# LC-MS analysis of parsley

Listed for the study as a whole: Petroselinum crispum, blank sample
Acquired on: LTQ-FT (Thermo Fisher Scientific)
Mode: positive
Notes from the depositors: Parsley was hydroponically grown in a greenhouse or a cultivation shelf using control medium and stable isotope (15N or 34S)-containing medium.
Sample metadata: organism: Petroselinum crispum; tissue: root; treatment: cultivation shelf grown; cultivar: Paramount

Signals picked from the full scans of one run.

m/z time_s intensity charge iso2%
188.1159 4199 6.0e4 - -
220.1494 4199 5.9e4 - -
111.6853 4199 5.6e4 - -
187.6500 4199 5.6e4 - -
254.4708 4199 5.1e4 - -
299.4481 4199 5.0e4 - -
367.1716 4199 5.0e4 - -
111.6440 4199 4.8e4 - -
111.8506 4199 4.5e4 - -
299.6977 4199 4.5e4 - -
254.2908 4199 4.4e4 - -
299.7451 4199 4.4e4 - -
157.1577 4199 4.3e4 - -
254.6853 4199 4.2e4 - -
188.2327 4199 4.1e4 - -
111.5213 4199 4.1e4 - -
544.3215 4199 4.1e4 - -
111.6035 4199 4.1e4 - -
367.7273 4199 4.1e4 - -
220.4289 4199 4.0e4 - -
592.4426 4199 4.0e4 - -
299.9953 4199 3.9e4 - -
254.5050 4199 3.7e4 - -
475.2306 4199 3.2e4 - -
366.2818 4199 3.1e4 - -
140.0608 4199 2.9e4 - -
137.3797 4199 2.9e4 - -
157.2807 4199 2.9e4 - -
140.0617 4199 2.9e4 - -
111.4800 4199 2.8e4 - -
157.1989 4199 2.8e4 - -
219.5898 4199 2.7e4 - -
132.2584 4199 2.7e4 - -
275.8793 4199 2.6e4 - -
182.6487 4199 2.5e4 - -
299.4008 4199 2.5e4 - -
132.2005 4199 2.4e4 - -
299.6145 4199 2.4e4 - -
542.5748 4199 2.2e4 - -
254.4108 4199 2.2e4 - -
254.5651 4199 2.2e4 - -
183.9674 4199 2.2e4 - -
512.8060 4199 2.1e4 - -
285.2906 4199 2.1e4 - -
274.3888 4199 2.1e4 - -
132.1520 4199 2.0e4 - -
137.3811 4199 2.0e4 - -
550.1090 4199 2.0e4 3 -
139.9973 4199 1.9e4 - -
182.9933 4199 1.9e4 - -
517.1890 4199 1.8e4 - -
182.8681 4199 1.8e4 - -
550.0794 4199 1.7e4 3 -
551.2998 4199 1.6e4 - -
550.5387 4199 1.6e4 - -
274.8866 4201 1.1e5 2 -
137.5044 4201 1.1e5 - -
122.2706 4201 1.1e5 - -
546.2863 4201 1.1e5 - -
367.8421 4201 1.1e5 - -
137.5052 4201 1.1e5 - -
220.3902 4201 1.0e5 - -
137.6314 4201 9.7e4 - -
111.7268 4201 9.6e4 - -
546.4166 4201 8.5e4 - -
554.1529 4201 8.1e4 - -
157.4035 4201 7.9e4 - -
122.3698 4201 7.9e4 - -
1091.5806 4201 7.7e4 1 -
1107.5866 4201 7.7e4 1 -
551.2903 4201 7.4e4 1 32
110.2548 4201 7.3e4 - -
546.3876 4201 7.2e4 - -
157.2193 4201 7.1e4 - -
554.1826 4201 6.9e4 - -
367.7309 4201 6.9e4 - -
137.6937 4201 6.5e4 - -
220.4302 4201 6.5e4 - -
1107.5552 4201 6.3e4 1 -
110.2545 4201 6.2e4 - -
421.2187 4201 6.0e4 - -
137.7545 4201 5.7e4 - -
137.7549 4201 5.5e4 - -
122.2213 4201 5.5e4 - -
100.0906 4201 5.4e4 - -
111.7265 4201 5.3e4 - -
552.5113 4201 5.3e4 - -
137.7558 4201 5.2e4 - -
275.8811 4201 5.2e4 - -
122.3822 4201 5.2e4 - -
157.3831 4201 5.2e4 - -
1092.5610 4201 5.1e4 - -
556.3279 4201 4.9e4 - -
137.7553 4201 4.7e4 - -
220.5498 4201 4.7e4 - -
368.2868 4201 4.6e4 - -
548.0224 4201 4.6e4 - -
111.5210 4201 4.5e4 - -
111.7685 4201 4.5e4 - -
275.8831 4201 4.4e4 - -
1100.0353 4201 4.4e4 - -
100.1237 4201 4.1e4 - -
110.2951 4201 4.1e4 - -
100.0574 4201 4.0e4 - -
517.7147 4201 3.9e4 - -
219.7503 4201 3.9e4 - -
366.0592 4201 3.8e4 - -
366.0631 4201 3.8e4 - -
157.4848 4201 3.7e4 - -
122.2336 4201 3.7e4 - -
100.0823 4201 3.7e4 - -
157.4029 4201 3.7e4 - -
111.6449 4201 3.6e4 - -
219.7490 4201 3.6e4 - -
274.3844 4201 3.6e4 - -
562.9505 4201 3.5e4 - -
122.4190 4201 3.5e4 - -
1111.6271 4201 3.5e4 - -
962.2368 4201 3.4e4 - -
1087.6834 4201 3.4e4 - -
137.5059 4201 3.3e4 - -
157.1375 4201 3.3e4 - -
964.8192 4201 3.3e4 - -
220.5898 4201 3.3e4 - -
187.5335 4201 3.2e4 - -
137.3802 4201 3.2e4 - -
561.1929 4201 3.1e4 - -
843.0917 4201 3.0e4 - -
1101.3775 4201 3.0e4 - -
111.8090 4201 3.0e4 - -
591.2827 4201 3.0e4 - -
366.7363 4201 2.9e4 - -
366.7296 4201 2.9e4 - -
254.2567 4201 2.7e4 - -
1105.4659 4201 2.7e4 - -
548.2315 4201 2.7e4 - -
143.4574 4201 2.7e4 - -
219.7887 4201 2.7e4 - -
750.2010 4201 2.6e4 - -
220.1456 4201 2.6e4 - -
100.1155 4201 2.6e4 - -
100.0492 4201 2.6e4 - -
299.1516 4201 2.6e4 - -
157.1996 4201 2.6e4 - -
365.9491 4201 2.6e4 - -
959.6679 4201 2.5e4 - -
614.7386 4201 2.5e4 - -
219.7900 4201 2.5e4 - -
157.2006 4201 2.4e4 - -
550.0109 4201 2.4e4 3 -
132.2098 4201 2.4e4 - -
157.4855 4201 2.4e4 - -
220.5511 4201 2.4e4 - -
188.3501 4201 2.4e4 - -
122.3818 4201 2.4e4 - -
590.1363 4201 2.4e4 - -
143.5147 4201 2.4e4 - -
594.7716 4201 2.4e4 - -
140.1911 4201 2.3e4 - -
546.3736 4201 2.3e4 - -
519.2102 4201 2.3e4 - -
157.3824 4201 2.3e4 - -
1112.6446 4201 2.3e4 - -
967.4157 4201 2.3e4 - -
122.4194 4201 2.3e4 - -
137.6319 4201 2.3e4 - -
748.6384 4201 2.3e4 - -
220.1433 4201 2.3e4 - -
143.3893 4201 2.3e4 - -
673.2169 4201 2.3e4 - -
563.8336 4201 2.3e4 - -
254.0770 4201 2.2e4 - -
274.3816 4201 2.2e4 - -
157.4644 4201 2.2e4 - -
137.8810 4201 2.2e4 - -
747.0827 4201 2.2e4 - -
143.4466 4201 2.2e4 - -
548.2384 4201 2.1e4 - -
220.3041 4201 2.1e4 - -
675.7478 4201 2.0e4 - -
300.0427 4201 2.0e4 - -
139.9965 4201 2.0e4 - -
557.3626 4201 2.0e4 - -
318.1907 4201 2.0e4 - -
543.3475 4201 1.9e4 - -
1120.6000 4201 1.9e4 - -
560.3182 4201 1.9e4 - -
520.7144 4201 1.9e4 - -
1124.1033 4201 1.8e4 - -
612.6433 4201 1.8e4 - -
562.0703 4201 1.7e4 - -
677.0205 4201 1.7e4 - -
549.9759 4201 1.7e4 - -
403.2079 4201 1.6e4 - -
550.0186 4201 1.6e4 - -
139.9317 4201 1.5e4 - -
481.1321 4201 1.5e4 - -
109.9741 4204 8.3e4 - -
550.1240 4204 5.5e4 1 -
558.1612 4204 2.5e4 - -
551.3036 4204 2.0e4 - -
553.0771 4204 1.7e4 - -
550.3952 4206 8.7e4 1 -
137.6923 4206 6.4e4 - -
558.1197 4206 3.8e4 - -
542.5862 4206 3.7e4 - -
542.6139 4206 3.6e4 - -
558.1493 4206 3.5e4 - -
558.1046 4206 1.7e4 - -
551.2926 4208 4.1e4 - -
578.2948 4213 2.9e4 - -
228.1967 4213 2.8e4 - -
245.0819 4213 1.7e4 - -
389.2458 4215 2.3e4 1 -
419.2566 4215 2.2e4 1 -
628.2962 4215 2.1e4 - -
564.2399 4220 6.0e4 1 -
562.2079 4220 2.4e4 1 7
580.2367 4220 2.3e4 1 -
646.3188 4224 3.2e4 1 61
451.2456 4227 1.6e4 1 -
564.2752 4229 6.1e4 1 3
655.2924 4229 2.2e4 1 -
324.2076 4232 1.6e4 - -
485.7473 4234 1.9e4 2 -
651.1566 4242 3.1e4 - -
583.2563 4247 5.6e4 1 4
638.3120 4247 4.2e4 1 3
448.2525 4250 4.9e4 1 4
248.0638 4255 1.6e4 - -
594.2855 4257 5.8e4 1 2
401.1602 4260 2.1e4 1 -
487.1393 4262 5.8e4 1 2
642.2344 4262 2.8e4 1 -
638.2749 4265 4.1e4 1 -
713.2601 4265 3.1e4 1 6
566.2531 4270 6.9e4 2 -
503.1705 4270 3.4e4 1 -
548.2431 4270 1.7e4 1 -
632.3003 4272 6.9e4 1 3
579.2552 4272 2.2e4 1 -
330.3004 4279 3.2e4 1 -
387.5490 4279 1.6e4 2 -
893.3379 4283 2.9e4 1 14
372.5437 4285 2.7e4 2 -
863.3275 4285 2.0e4 - -
452.0655 4288 2.2e4 2 -
202.0262 4288 2.0e4 - -
677.3741 4292 3.1e4 1 8
694.4008 4292 2.3e4 1 7
564.2375 4294 2.6e4 1 -
594.2846 4299 5.6e4 1 2
451.2444 4307 4.5e4 1 -
341.2511 4307 1.5e4 1 -
579.2551 4309 1.1e5 1 3
530.2329 4309 2.0e4 1 -
405.2388 4312 3.8e4 1 -
390.2279 4314 7.0e4 1 2
279.0937 4317 2.5e4 1 -
516.3093 4317 2.5e4 1 -
249.2063 4319 1.7e4 - -
403.2232 4327 9.1e4 1 -
477.7493 4330 1.7e4 2 -
583.2567 4335 1.9e4 1 -
811.3105 4337 1.1e5 1 6
432.2388 4337 7.4e4 1 -
387.1734 4337 1.6e4 1 16
425.1367 4340 1.0e5 1 4
418.2232 4340 7.5e4 1 2
409.1631 4340 2.6e4 1 -
249.2063 4348 1.1e5 1 -
271.1883 4348 4.7e4 1 -
625.2084 4350 1.6e4 1 -
423.2498 4353 2.5e4 1 -
327.2719 4353 1.7e4 - -
856.4422 4355 1.1e5 1 6
407.2544 4355 8.6e4 1 -
530.2867 4360 2.1e4 1 -
530.2316 4372 1.7e4 1 -
964.8174 4380 2.5e4 - -
843.0916 4380 2.2e4 - -
747.0859 4380 1.8e4 - -
959.6729 4380 1.7e4 - -
581.5149 4380 1.7e4 - -
677.0170 4380 1.6e4 - -
649.9263 4380 1.6e4 - -
526.1383 4380 1.6e4 - -
612.6440 4380 1.5e4 - -
643.2159 4383 4.4e4 1 12
962.2385 4383 2.2e4 - -
605.0883 4383 2.1e4 1 -
728.3192 4383 1.9e4 1 -
613.8203 4383 1.9e4 - -
516.9727 4383 1.8e4 - -
524.1372 4383 1.7e4 2 -
1124.1034 4383 1.7e4 - -
690.5459 4383 1.7e4 - -
251.8822 4383 1.7e4 - -
552.4367 4383 1.6e4 - -
526.1323 4383 1.5e4 - -
650.1757 4385 3.2e4 2 -
1120.6039 4385 1.8e4 - -
251.8844 4385 1.8e4 - -
254.2970 4385 1.6e4 - -
532.1233 4387 3.1e4 2 -
613.8306 4387 2.8e4 - -
581.5247 4387 2.6e4 - -
552.4495 4387 2.5e4 - -
526.1462 4387 2.4e4 1 -
649.9370 4387 2.4e4 - -
519.2097 4387 2.3e4 1 -
517.7162 4387 2.3e4 - -
480.3933 4387 2.1e4 - -
750.1998 4387 2.1e4 - -
562.9494 4387 2.0e4 - -
562.0703 4387 2.0e4 - -
251.8864 4387 1.8e4 - -
614.7365 4387 1.8e4 - -
967.4102 4387 1.8e4 - -
502.2290 4387 1.7e4 - -
409.2260 4387 1.6e4 - -
561.1941 4387 1.6e4 - -
254.2955 4387 1.5e4 - -
748.6395 4387 1.5e4 - -
613.8407 4388 1.8e4 - -
581.5350 4388 1.7e4 - -
552.4579 4388 1.6e4 - -
649.9487 4388 1.6e4 - -
690.5689 4388 1.5e4 - -
251.8880 4390 1.7e4 - -
939.3200 4392 1.6e4 1 -
403.2160 4395 1.8e4 1 -
448.2514 4398 2.4e4 1 -
530.2861 4405 1.6e4 1 -
476.2771 4405 1.5e4 1 -
651.4360 4408 1.1e5 1 5
646.3153 4410 6.6e4 1 4
378.2100 4414 1.8e4 - -
341.2508 4417 1.6e4 - -
359.2330 4419 8.8e4 1 1
564.2380 4419 1.7e4 1 5
254.0895 4422 6.0e4 - -
610.2797 4425 1.1e5 1 3
632.3010 4430 1.1e5 1 2
770.4420 4439 9.8e4 1 6
387.1810 4439 3.0e4 1 -
389.2438 4442 9.5e4 1 1
425.2653 4442 6.7e4 1 -
813.5026 4442 5.7e4 1 6
835.4854 4442 3.3e4 1 6
429.2369 4442 2.6e4 1 -
445.2108 4442 2.5e4 1 4
331.2386 4442 2.3e4 1 -
939.3252 4444 2.8e4 - -
327.2719 4452 2.1e4 - -
345.2179 4457 4.0e4 1 -
651.4384 4468 2.9e4 1 7
467.2762 4470 2.2e4 1 -
620.2652 4473 7.1e4 1 2
476.2782 4475 3.7e4 1 -
397.1895 4480 6.0e4 1 4
381.2156 4480 5.3e4 1 -
342.2069 4480 4.3e4 1 -
300.1963 4480 3.1e4 1 -
734.4871 4480 2.0e4 1 -
391.2600 4480 1.9e4 1 -
713.2614 4483 2.4e4 1 9
318.1058 4485 1.6e4 - -
287.0918 4488 1.8e4 - -
396.2210 4490 7.2e4 1 -
452.2784 4492 1.5e4 1 -
698.3486 4499 5.6e4 1 5
371.1860 4501 4.0e4 1 -
343.2669 4501 2.0e4 - -
489.2105 4506 5.2e4 1 -
505.1845 4506 4.1e4 1 5
950.4781 4506 1.7e4 1 14
955.4342 4506 1.5e4 1 15
492.6129 4508 1.8e4 2 -
547.1626 4510 2.5e4 2 -
203.0341 4510 2.4e4 1 -
477.6070 4513 8.1e4 2 -
600.1362 4513 6.1e4 2 -
592.1500 4513 3.1e4 2 -
573.1767 4513 2.9e4 1 -
469.6210 4513 1.6e4 2 -
355.0782 4515 2.7e4 2 -
678.1758 4519 1.9e4 2 -
476.2780 4519 1.7e4 1 -
767.2121 4521 2.7e4 1 6
751.2376 4524 3.6e4 1 9
355.1183 4524 3.4e4 1 -
435.2496 4526 8.7e4 1 -
323.1282 4526 6.5e4 1 -
711.2450 4526 6.0e4 1 5
373.1288 4526 2.8e4 1 -
524.3495 4533 2.3e4 1 -
596.2650 4536 7.5e4 1 3
341.2513 4536 2.2e4 1 -
518.3253 4538 6.8e4 1 -
